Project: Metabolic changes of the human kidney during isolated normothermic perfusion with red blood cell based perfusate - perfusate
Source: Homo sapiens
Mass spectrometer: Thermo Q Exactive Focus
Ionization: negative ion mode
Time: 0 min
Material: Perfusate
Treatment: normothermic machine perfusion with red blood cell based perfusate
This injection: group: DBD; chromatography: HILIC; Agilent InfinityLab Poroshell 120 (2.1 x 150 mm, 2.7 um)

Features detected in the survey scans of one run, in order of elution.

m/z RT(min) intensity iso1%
119.001 19.25 4.8e4 -
78.958 19.25 3.9e4 -
286.916 19.26 3.9e4 -
125.900 19.26 3.8e4 -
174.894 19.26 2.9e4 -
79.956 19.27 3.2e4 -
288.081 19.28 9.6e4 -
76.970 19.28 1.0e5 -
292.086 19.29 1.1e5 -
270.888 19.29 4.3e4 -
125.900 19.31 4.3e4 -
273.883 19.32 1.5e5 -
123.902 19.32 1.1e5 -
119.001 19.32 4.6e4 -
213.963 19.32 4.2e4 -
176.895 19.33 3.0e4 -
78.958 19.34 3.1e4 -
289.076 19.35 2.0e5 -
316.044 19.35 1.3e5 -
78.959 19.35 3.2e4 -
270.062 19.39 4.1e4 -
236.929 19.40 6.4e4 -
125.900 19.42 4.2e4 -
290.077 19.42 4.0e4 -
437.059 19.43 2.9e4 -
76.970 19.43 1.1e5 -
79.956 19.46 3.4e4 -
272.063 19.50 1.1e5 -
119.000 19.51 4.9e4 -
125.900 19.51 3.6e4 -
79.956 19.51 2.9e4 -
147.946 19.53 5.0e4 -
288.082 19.55 1.1e5 -
616.176 19.55 2.8e4 -
76.970 19.57 1.1e5 -
167.057 19.57 1.9e5 -
290.107 19.59 3.4e4 -
119.070 19.60 4.7e4 -
348.934 19.60 3.7e4 -
125.900 19.61 3.9e4 -
168.050 19.62 1.6e5 7
132.030 19.62 3.5e4 -
289.104 19.62 2.7e5 -
232.979 19.62 1.5e5 -
186.077 19.62 8.3e4 -
79.956 19.62 3.2e4 -
119.001 19.63 4.6e4 -
436.059 19.65 1.2e5 -
615.174 19.65 8.5e4 -
160.061 19.69 2.9e4 -
244.961 19.71 7.4e4 -
118.999 19.71 4.2e4 -
140.986 19.72 7.5e4 -
125.900 19.72 3.8e4 -
76.970 19.73 1.1e5 -
76.970 19.76 1.1e5 -
140.986 19.76 6.9e4 -
119.000 19.78 4.3e4 -
119.070 19.81 4.2e4 -
137.035 19.81 3.3e4 -
119.001 19.81 3.6e4 -
125.900 19.84 4.3e4 -
79.956 19.85 3.5e4 -
173.957 19.88 9.8e4 -
248.989 19.89 4.0e4 23
76.970 19.89 1.2e5 -
119.000 19.92 4.2e4 -
125.900 19.93 4.1e4 -
76.970 19.94 1.3e5 -
96.977 19.95 1.5e5 -
79.956 19.98 2.9e4 -
76.970 19.99 1.1e5 -
368.081 20.00 1.2e5 -
220.971 20.00 6.5e4 -
123.022 20.00 7.5e4 -
119.069 20.03 4.1e4 -
557.150 20.04 4.8e4 27
229.119 20.06 6.2e4 -
125.900 20.07 3.8e4 -
157.976 20.08 5.8e4 -
555.154 20.09 2.4e5 -
292.115 20.09 3.7e4 -
140.986 20.12 6.4e4 -
154.947 20.13 1.2e5 -
125.900 20.13 4.0e4 -
79.956 20.13 3.2e4 -
76.970 20.15 1.3e5 -
187.072 20.15 3.0e4 -
237.950 20.17 1.3e5 -
249.986 20.17 4.3e4 -
151.026 20.18 1.0e5 -
119.070 20.20 3.8e4 -
79.956 20.20 3.1e4 -
119.001 20.22 3.8e4 -
232.924 20.24 3.5e4 -
236.953 20.25 1.0e5 -
96.977 20.26 1.4e5 -
76.970 20.28 1.2e5 -
119.070 20.28 3.8e4 -
125.900 20.28 3.6e4 -
140.986 20.30 5.7e4 -
76.970 20.31 1.3e5 -
96.977 20.32 1.3e5 -
125.900 20.32 3.5e4 -
79.956 20.33 2.9e4 -
96.977 20.34 1.4e5 -
153.992 20.36 4.0e4 -
119.070 20.36 3.3e4 -
79.956 20.36 2.9e4 -
76.970 20.37 1.3e5 -
313.930 20.37 5.1e4 -
208.934 20.38 2.0e5 -
76.970 20.39 1.2e5 -
176.983 20.41 8.3e4 -
125.900 20.41 3.3e4 -
79.956 20.42 3.4e4 -
96.977 20.43 1.5e5 -
214.022 20.47 3.4e4 -
95.980 20.48 2.5e5 -
96.977 20.49 1.5e5 -
210.931 20.53 8.6e4 -
125.900 20.53 3.5e4 -
577.135 20.55 3.6e4 28
556.155 20.57 7.1e4 -
125.900 20.58 3.4e4 -
304.078 20.61 4.6e4 -
364.055 20.62 8.9e4 19
140.986 20.65 5.2e4 -
96.977 20.66 1.4e5 -
238.870 20.66 4.4e4 -
96.985 20.71 4.0e4 -
125.900 20.71 3.7e4 -
119.070 20.72 3.1e4 -
76.970 20.73 1.4e5 -
96.977 20.76 1.4e5 -
143.915 20.77 1.2e5 -
162.893 20.77 5.3e4 -
119.069 20.77 3.4e4 -
144.975 20.78 6.5e4 -
119.000 20.79 3.2e4 -
79.956 20.82 3.0e4 -
76.970 20.85 1.4e5 -
96.977 20.91 1.5e5 -
188.965 20.91 3.2e4 -
125.900 20.94 3.8e4 -
308.060 20.95 1.2e5 -
96.977 21.01 1.4e5 -
125.900 21.01 2.9e4 -
156.895 21.06 3.2e4 -
176.895 21.06 3.2e4 -
234.872 21.07 4.0e4 -
125.900 21.07 3.1e4 -
96.977 21.18 1.3e5 -
237.871 21.19 4.2e4 -
96.977 21.24 1.4e5 -
76.970 21.25 1.5e5 -
160.892 21.25 3.8e4 -
215.074 21.25 2.9e4 -
370.060 21.27 1.4e5 -
125.900 21.29 3.0e4 -
96.977 21.35 1.3e5 -
96.977 21.39 1.4e5 -
240.870 21.40 5.7e4 -
159.894 21.42 3.4e4 -
125.900 21.42 3.1e4 -
316.889 21.43 7.1e4 -
96.977 21.43 1.5e5 -
169.834 21.50 5.3e4 -
140.986 21.52 4.9e4 -
336.898 21.52 4.4e4 -
96.977 21.54 1.4e5 -
76.970 21.56 1.4e5 -
125.900 21.58 2.9e4 -
96.977 21.62 1.4e5 -
171.831 21.66 3.0e4 -
118.933 21.69 3.6e4 -
167.836 21.83 4.9e4 -
187.051 21.88 5.0e4 -
96.977 21.91 1.2e5 -
257.939 21.91 3.3e4 -
163.008 21.93 3.2e4 -
114.934 21.95 1.7e5 -
96.977 21.95 1.2e5 -
216.880 21.97 3.1e4 -
96.977 21.98 1.2e5 -
98.967 22.01 6.4e4 -
174.956 22.03 3.9e4 -
468.029 22.04 4.3e4 -
174.956 22.07 3.9e4 -
125.900 22.07 3.1e4 -
96.977 22.10 1.3e5 -
206.163 22.11 2.9e4 -
174.956 22.12 3.7e4 -
322.055 22.14 1.4e5 -
324.051 22.15 6.1e4 -
198.954 22.16 5.6e4 -
174.956 22.19 3.2e4 -
140.986 22.20 4.5e4 -
214.071 22.24 2.1e5 -
96.977 22.24 1.2e5 -
